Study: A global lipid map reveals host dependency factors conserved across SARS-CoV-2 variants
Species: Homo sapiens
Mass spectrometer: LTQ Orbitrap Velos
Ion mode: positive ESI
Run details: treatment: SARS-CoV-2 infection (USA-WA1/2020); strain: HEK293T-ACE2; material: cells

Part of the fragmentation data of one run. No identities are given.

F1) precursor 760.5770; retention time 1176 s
183.9990[100]; 184.9726[24]; 185.9939[10]

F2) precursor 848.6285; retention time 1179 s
184.0736[100]; 185.0782[16]; 223.0859[12]; 186.0780[9]; 353.2457[8]; 837.1937[7]; 780.3920[6]; 428.1006[5]; 555.0308[5]; 297.0400[5]; 340.3569[5]; 396.4662[5]; 538.7478[5]; 583.9086[5]; 503.5954[5]; 664.3793[5]; 141.8703[5]; 385.8508[5]

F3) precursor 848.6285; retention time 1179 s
790.6648[100]; 789.4814[90]; 605.6302[70]; 184.0141[41]; 568.3650[28]; 626.1660[18]; 549.4020[15]; 223.0692[14]; 564.3322[12]; 707.7735[12]; 459.4465[11]; 663.6904[10]; 609.6227[9]; 311.1851[9]; 665.4935[9]; 664.4968[8]; 566.2559[7]; 251.2626[7]

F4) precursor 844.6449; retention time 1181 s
703.5010[100]; 184.1106[68]; 785.5327[56]; 661.5062[15]; 659.5024[14]; 824.6922[12]; 186.1297[10]; 417.3528[10]; 527.2545[9]; 562.0196[8]; 826.3873[7]; 786.7686[7]; 185.0210[7]; 827.0432[7]; 701.5428[6]; 657.6676[6]; 560.4149[6]; 645.4998[6]

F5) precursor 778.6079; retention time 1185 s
184.0739[100]; 637.5195[28]; 605.5499[15]; 262.2518[5]; 95.0853[5]; 123.1169[5]; 109.1011[4]; 478.3279[4]; 97.1009[4]; 131.0852[4]

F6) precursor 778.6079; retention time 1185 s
605.5799[100]; 637.5272[87]; 720.6180[16]; 593.5618[9]; 184.0302[7]

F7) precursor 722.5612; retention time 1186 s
184.0740[100]; 185.0776[26]; 186.0784[11]

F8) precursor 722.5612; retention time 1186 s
184.0030[100]; 184.9982[30]; 185.9755[14]

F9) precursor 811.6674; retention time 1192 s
753.5970[100]; 184.0503[47]; 185.0387[11]; 186.1210[7]; 626.5262[4]; 799.0585[3]; 714.6547[3]

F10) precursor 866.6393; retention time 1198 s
681.5475[100]; 806.5789[27]; 748.6556[11]; 478.3819[9]; 395.3589[6]; 601.5938[5]; 528.3989[5]; 732.8708[5]; 627.6495[4]; 725.6417[4]; 808.7198[4]; 678.6062[4]; 529.0775[4]; 688.6910[3]; 757.1007[3]; 506.2888[3]; 823.3914[3]

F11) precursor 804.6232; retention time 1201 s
746.5703[100]; 663.5094[60]; 619.6422[27]; 631.6392[16]; 676.5171[10]; 761.5063[10]; 478.3747[9]; 184.0108[9]; 745.5120[8]; 787.4481[6]; 591.4445[3]; 605.5739[3]

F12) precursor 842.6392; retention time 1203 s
701.5540[100]; 657.6118[68]; 783.5314[52]; 784.7247[9]; 702.3378[8]; 541.4080[6]; 544.4937[6]; 714.0793[6]; 824.5711[5]; 664.0814[4]; 588.4175[4]; 491.9186[4]; 184.1223[4]; 656.6720[4]; 577.7193[3]

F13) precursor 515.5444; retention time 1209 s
272.3168[100]; 271.3135[60]; 273.3203[38]; 290.3274[32]; 289.3240[22]; 260.3168[12]; 291.3305[11]; 515.5452[9]; 259.3134[8]; 496.5315[5]; 497.5340[5]; 261.3199[4]; 242.2489[3]

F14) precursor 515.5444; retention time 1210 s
272.3098[100]; 496.5678[96]; 271.3129[70]; 497.5236[57]; 273.2794[25]; 484.5538[16]; 290.3046[16]; 495.9241[12]; 289.2919[12]; 485.5611[11]; 243.2445[4]; 242.2678[4]

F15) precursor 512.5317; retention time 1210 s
270.3069[100]; 289.3237[31]; 288.3174[22]; 512.5305[18]; 271.3137[16]; 258.3060[11]; 494.5197[6]; 242.2477[6]

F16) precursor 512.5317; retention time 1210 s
270.2755[100]; 494.5251[66]; 271.2605[22]; 289.3105[17]; 495.4969[16]; 482.5363[11]; 288.2941[9]; 242.1951[6]; 493.8177[6]

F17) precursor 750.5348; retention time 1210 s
365.2260[100]; 364.2361[76]; 366.2109[46]; 386.2351[40]; 732.4807[32]; 387.2289[28]; 385.2574[19]; 609.4597[6]; 267.2556[4]

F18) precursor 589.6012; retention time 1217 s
531.5975[100]; 268.2275[15]; 571.4743[14]; 299.0445[13]; 247.2742[11]; 572.1539[10]; 422.5093[7]; 529.6304[4]; 512.6952[4]; 513.6788[3]

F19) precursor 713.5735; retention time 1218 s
572.5557[100]; 571.5534[13]; 570.5466[11]

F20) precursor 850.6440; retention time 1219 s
184.0740[100]; 185.0770[21]; 186.0783[10]; 172.1463[3]

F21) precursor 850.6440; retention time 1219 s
627.6357[100]; 184.1207[42]; 792.7952[33]; 719.7086[31]; 747.6018[31]; 185.1017[27]; 833.5656[16]; 225.0961[15]; 457.4302[11]; 611.6195[11]; 718.8860[11]; 791.5868[10]; 186.1026[10]; 579.5859[9]; 466.4009[9]; 763.5769[9]; 790.6965[8]; 768.7339[8]

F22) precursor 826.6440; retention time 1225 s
768.5467[100]; 767.5316[12]; 641.5126[10]; 685.7693[7]; 640.0696[6]; 819.0716[6]; 627.5608[5]; 603.5295[5]; 711.2465[5]; 808.6300[4]; 559.3040[4]; 555.4424[4]; 464.4476[4]; 605.4786[3]

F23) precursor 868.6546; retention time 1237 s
683.5540[100]; 810.6495[15]; 727.6495[15]; 629.6275[12]; 627.6954[10]; 809.5255[10]; 339.3679[7]; 787.8555[6]; 465.4552[6]; 604.5706[6]; 309.2437[6]; 712.4348[5]; 401.1501[5]; 726.4800[5]; 850.8705[4]

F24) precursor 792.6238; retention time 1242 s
734.5302[100]; 651.5505[91]; 183.9782[32]; 607.6196[14]; 605.6701[4]; 526.2962[3]

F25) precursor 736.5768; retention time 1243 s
184.0739[100]; 185.0774[25]; 186.0783[10]

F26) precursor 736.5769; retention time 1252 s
184.0739[100]; 185.0774[25]; 186.0783[11]

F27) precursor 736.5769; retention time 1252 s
184.0366[100]; 185.0111[27]; 186.0121[11]

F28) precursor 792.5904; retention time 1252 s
183.9973[100]; 524.3101[14]; 651.4952[13]; 607.5309[4]; 734.6059[3]

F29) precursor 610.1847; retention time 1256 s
355.0710[100]; 285.0106[23]; 221.0851[22]; 299.0627[21]; 239.0957[19]; 149.0453[15]; 400.9857[11]; 281.0520[11]; 415.0380[11]; 418.9966[9]; 167.0560[5]; 344.9776[4]; 91.0575[4]; 267.0000[4]

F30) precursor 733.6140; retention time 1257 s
184.0120[100]; 185.0215[29]; 715.6960[19]; 186.0760[8]

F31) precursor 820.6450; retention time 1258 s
184.0180[100]; 762.6576[66]; 761.4960[39]; 679.6688[13]; 782.7076[10]; 635.6917[9]; 637.6918[6]; 638.6019[5]; 554.4205[3]

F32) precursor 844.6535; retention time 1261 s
184.0362[100]; 703.7762[68]; 784.7612[20]; 659.7700[19]; 785.5368[12]; 578.3742[8]; 504.5006[6]; 478.3586[5]; 479.3896[4]; 384.6938[4]; 658.8799[4]; 787.7555[4]; 588.2286[4]; 588.9614[3]

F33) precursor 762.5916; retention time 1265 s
184.0970[100]; 378.3512[43]; 185.0687[28]; 385.3014[19]; 186.0650[9]; 744.6650[7]

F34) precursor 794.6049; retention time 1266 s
653.5905[100]; 184.0286[55]; 652.6765[13]; 651.6564[4]

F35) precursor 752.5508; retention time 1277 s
393.2715[100]; 392.2937[68]; 394.2604[62]; 611.4714[39]; 734.4986[34]; 360.2410[30]; 361.2330[24]; 359.2182[19]; 365.2157[4]

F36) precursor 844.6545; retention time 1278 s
659.6556[100]; 703.5681[57]; 786.7704[14]; 826.0475[4]; 702.6398[4]

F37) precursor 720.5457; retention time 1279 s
579.5273[100]; 184.0739[69]; 578.5239[14]; 577.5172[13]; 185.0775[10]; 280.3000[9]; 239.2376[5]; 95.0857[5]; 186.0785[5]; 266.2575[4]; 240.2431[3]; 111.1171[3]

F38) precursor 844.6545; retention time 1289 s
659.6735[100]; 184.0470[67]; 835.6613[10]; 786.6712[9]; 550.4801[8]; 727.7605[8]; 578.6133[7]; 703.7673[4]; 785.7911[4]

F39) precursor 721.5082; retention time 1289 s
184.0737[100]; 280.3008[43]; 281.3035[23]; 185.0768[9]; 336.1883[5]; 287.7920[5]; 361.2660[4]; 499.1892[4]; 475.0222[4]; 321.8741[4]; 582.8563[4]; 529.4106[4]; 144.1237[4]; 628.4852[4]; 155.1701[3]; 143.9438[3]; 144.1879[3]; 121.9524[3]

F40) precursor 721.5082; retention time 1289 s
580.6047[100]; 184.0654[40]; 579.6588[20]; 280.2465[18]; 184.9532[11]; 578.6274[7]; 452.2506[6]; 577.8232[5]; 703.4856[4]; 445.2977[4]; 495.2465[4]; 451.1318[4]; 704.8818[3]; 298.2672[3]; 677.4646[3]; 483.2056[3]

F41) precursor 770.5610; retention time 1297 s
184.0740[100]; 146.9822[24]; 629.5460[18]; 565.5199[10]; 587.5024[9]; 342.3090[6]; 711.4963[4]; 341.3063[4]; 343.3125[3]

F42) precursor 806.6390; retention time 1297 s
748.6838[100]; 665.6115[71]; 763.5056[64]; 184.0912[18]; 747.4831[10]; 664.8314[8]; 644.7254[6]; 637.6918[6]; 777.0582[4]; 764.6652[4]

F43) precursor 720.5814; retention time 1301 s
184.0498[100]; 185.0361[26]; 186.0381[12]; 479.3772[6]; 480.4069[5]

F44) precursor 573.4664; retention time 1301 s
517.5388[100]; 499.5626[80]; 556.4797[76]; 384.4518[63]; 560.1530[60]; 554.6722[55]; 515.5875[53]; 225.1090[48]; 159.1705[43]; 255.2856[34]; 395.4305[32]; 251.0678[32]; 311.2230[30]; 319.2636[29]; 281.1820[25]; 317.1950[24]; 537.6158[22]; 540.4149[22]

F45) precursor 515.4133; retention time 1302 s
329.1320[100]; 142.9118[14]; 347.1209[11]

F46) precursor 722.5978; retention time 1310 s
184.0740[100]; 185.0775[26]; 186.0783[11]

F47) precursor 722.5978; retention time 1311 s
183.9943[100]; 184.9994[32]; 185.9866[12]

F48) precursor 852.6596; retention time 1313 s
721.6007[100]; 184.0833[22]; 720.5311[17]; 184.9174[12]; 792.5531[10]; 770.7364[9]; 794.7427[6]; 688.5281[6]; 793.7225[5]; 722.4493[5]; 554.8946[5]; 668.5670[4]; 629.6271[4]; 186.1314[4]; 605.8416[3]

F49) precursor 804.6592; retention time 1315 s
746.4846[100]; 419.4235[45]; 619.6354[32]; 418.2308[31]; 761.6075[27]; 663.5735[26]; 794.5642[24]; 786.6903[22]; 184.1093[19]; 783.3589[16]; 796.0961[14]; 420.2014[13]; 771.4319[12]; 387.4414[11]; 664.6500[10]; 490.3929[10]; 668.4686[9]; 550.5622[8]

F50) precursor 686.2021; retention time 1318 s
431.0913[100]; 429.0951[46]; 430.1144[42]; 357.1031[15]; 355.0535[13]; 340.9993[12]; 343.0141[11]; 356.0650[8]; 342.0272[5]

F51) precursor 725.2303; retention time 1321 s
681.4747[100]; 682.6844[44]; 364.2433[30]; 386.2645[27]; 365.3477[24]; 707.5051[23]; 601.6372[19]; 717.1268[19]; 311.2870[18]; 362.3960[18]; 361.3204[14]; 583.6922[11]; 627.6477[11]; 563.4977[10]; 657.8207[10]; 626.3600[9]; 666.7618[9]; 387.2436[8]

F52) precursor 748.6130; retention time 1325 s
184.0739[100]; 185.0775[25]; 186.0782[10]

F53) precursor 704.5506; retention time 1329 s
340.2937[100]; 341.2966[65]; 339.2904[63]; 365.2649[11]; 267.2880[11]; 266.2837[10]; 364.2616[10]; 313.2755[8]; 314.2782[8]; 366.2669[6]; 563.5432[6]; 315.2826[6]; 184.0744[5]; 97.1008[4]; 95.0852[4]; 312.2609[4]; 121.1011[4]; 111.1164[4]

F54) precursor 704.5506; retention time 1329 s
365.2716[100]; 364.2738[70]; 366.2636[58]; 686.5553[39]; 340.2920[31]; 341.3133[23]; 563.5187[19]; 339.2771[17]; 391.3014[14]; 392.2813[10]; 390.2805[8]; 393.3109[5]; 394.2783[5]

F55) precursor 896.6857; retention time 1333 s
711.8683[100]; 838.6562[75]; 844.4630[52]; 878.6658[51]; 183.9223[48]; 786.9384[45]; 710.1100[35]; 294.2397[35]; 404.3497[32]; 311.2419[29]; 516.3461[20]; 879.4124[19]; 333.2154[18]; 372.1950[17]; 740.6837[16]; 836.6146[16]; 711.1318[15]; 730.1979[12]

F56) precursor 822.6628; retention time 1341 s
184.0176[100]; 681.5975[77]; 764.6572[15]; 763.6998[5]; 185.0451[4]

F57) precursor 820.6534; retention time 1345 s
183.9713[100]; 762.6292[26]; 552.3160[17]; 679.5490[9]; 504.3593[7]; 678.6421[7]; 761.6566[6]; 508.4733[6]; 635.7082[5]; 665.4969[4]; 505.3721[4]

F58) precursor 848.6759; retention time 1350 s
707.6371[100]; 184.0106[74]; 789.6289[20]; 663.5189[7]; 810.7550[5]; 790.6920[4]; 665.7034[4]; 708.4865[3]

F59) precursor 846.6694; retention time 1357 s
184.0738[100]; 705.5811[11]; 702.9709[10]; 747.2034[9]; 325.0718[7]; 139.1683[7]; 425.5223[7]; 465.4948[7]; 324.2932[7]; 218.1523[7]; 466.3179[7]; 158.0140[6]; 302.7856[6]; 130.0714[6]; 340.2373[6]; 457.3139[6]; 235.2337[6]; 266.1931[6]

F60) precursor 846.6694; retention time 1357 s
661.6582[100]; 705.6211[62]; 787.5911[16]; 184.1349[13]; 788.6382[9]; 661.0491[8]; 505.2584[4]

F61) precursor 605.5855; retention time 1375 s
570.5425[100]; 299.1965[80]; 588.5391[77]; 346.3129[62]; 341.2994[29]; 265.1906[17]; 369.3046[14]; 587.9047[8]; 267.2939[6]; 569.5325[5]; 586.8725[5]; 300.1928[5]; 345.6546[4]; 247.2068[4]; 321.2371[3]

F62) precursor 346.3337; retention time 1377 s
272.2733[100]; 254.2766[48]; 135.0624[20]; 271.3390[16]; 121.0701[15]; 149.1805[13]; 97.1234[9]; 95.0895[7]; 253.2764[6]; 158.1377[6]; 163.1400[5]; 290.3202[5]; 96.1230[4]; 109.1258[4]; 81.0752[4]; 83.0768[4]; 111.1226[4]; 136.1125[3]

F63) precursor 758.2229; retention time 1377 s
299.0625[100]; 359.0294[74]; 415.0378[55]; 149.0453[53]; 281.0519[48]; 355.0710[45]; 221.0851[32]; 341.0187[31]; 225.0436[31]; 239.0957[27]; 167.0559[20]; 429.0899[18]; 344.9774[17]; 285.0105[12]; 91.0575[7]; 475.0048[7]; 503.1092[4]; 326.9662[4]

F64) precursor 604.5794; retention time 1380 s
587.5340[100]; 569.5923[91]; 299.2827[66]; 345.3760[60]; 568.7637[6]; 344.3950[4]

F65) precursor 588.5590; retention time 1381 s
570.5142[100]; 346.3122[73]; 299.1946[60]; 569.5864[22]; 225.1399[18]; 243.1452[14]; 272.2492[12]; 345.3249[10]; 290.2409[10]; 300.2890[8]; 568.6122[4]; 254.2326[3]

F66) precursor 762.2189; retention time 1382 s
184.0740[100]; 294.3166[41]; 301.0606[21]; 149.0452[18]; 361.0273[16]; 299.0632[14]; 417.0355[11]; 300.0635[11]; 357.0686[9]; 283.0498[9]; 419.0352[7]; 281.0525[7]; 167.0563[7]; 225.0436[7]; 362.0279[6]; 151.0418[6]; 359.0291[6]; 221.0846[6]

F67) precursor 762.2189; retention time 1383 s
184.0141[100]; 282.9927[66]; 294.2888[62]; 507.0755[59]; 505.1150[58]; 280.9873[47]; 282.0135[42]; 506.0882[36]; 431.0706[36]; 433.0381[28]; 432.0772[21]; 284.0206[19]; 430.1067[15]; 343.0330[14]; 638.5144[13]; 504.1276[13]; 620.6816[13]; 428.9874[11]

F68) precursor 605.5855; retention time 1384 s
589.5004[100]; 571.5935[78]; 347.3391[42]; 299.2377[34]; 300.2527[32]; 346.3456[24]; 341.4023[6]; 342.3899[4]; 570.6352[4]; 265.2875[3]

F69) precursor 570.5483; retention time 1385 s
272.2451[100]; 225.1216[55]; 299.2045[30]; 254.2898[24]; 328.2766[14]; 552.6088[13]; 496.4297[10]; 135.0131[7]; 148.9979[7]; 123.1043[6]; 137.0667[6]; 271.2791[6]; 207.1015[5]; 125.1287[4]; 121.0526[4]; 158.1869[4]; 151.1378[4]

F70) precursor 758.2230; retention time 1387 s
299.0626[100]; 359.0294[75]; 149.0453[53]; 415.0378[52]; 281.0519[47]; 355.0709[46]; 341.0187[34]; 221.0850[33]; 225.0436[32]; 239.0957[28]; 167.0559[23]; 429.0901[19]; 344.9775[17]; 285.0104[12]; 91.0575[8]; 475.0049[7]; 503.1083[5]; 326.9665[5]

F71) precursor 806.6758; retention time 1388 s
392.2095[100]; 415.2552[57]; 788.6481[26]; 364.1796[20]; 665.5020[17]; 443.3022[15]; 421.3007[10]; 420.2303[9]; 418.2360[7]; 422.2513[6]; 390.1871[5]; 776.8323[4]; 294.3339[4]; 386.2040[3]; 385.1917[3]; 417.2453[3]

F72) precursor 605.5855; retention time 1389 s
570.6017[100]; 588.5697[95]; 299.2500[80]; 346.3568[70]; 569.6715[10]; 341.3816[5]; 586.9359[3]

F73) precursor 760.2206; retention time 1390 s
299.0626[100]; 184.0740[72]; 149.0453[60]; 417.0360[52]; 301.0604[51]; 281.0519[48]; 359.0295[47]; 361.0270[47]; 300.0631[43]; 355.0710[40]; 221.0850[38]; 415.0374[36]; 431.0883[36]; 357.0692[33]; 225.0437[29]; 239.0957[29]; 283.0498[26]; 416.0381[24]

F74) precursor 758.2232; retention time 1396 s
299.0626[100]; 359.0295[74]; 149.0453[53]; 415.0378[53]; 281.0519[44]; 355.0710[44]; 225.0437[33]; 341.0188[31]; 221.0851[31]; 239.0958[30]; 167.0559[21]; 429.0899[18]; 344.9772[16]; 285.0101[13]; 91.0575[8]; 475.0042[6]; 184.0739[6]; 503.1065[5]
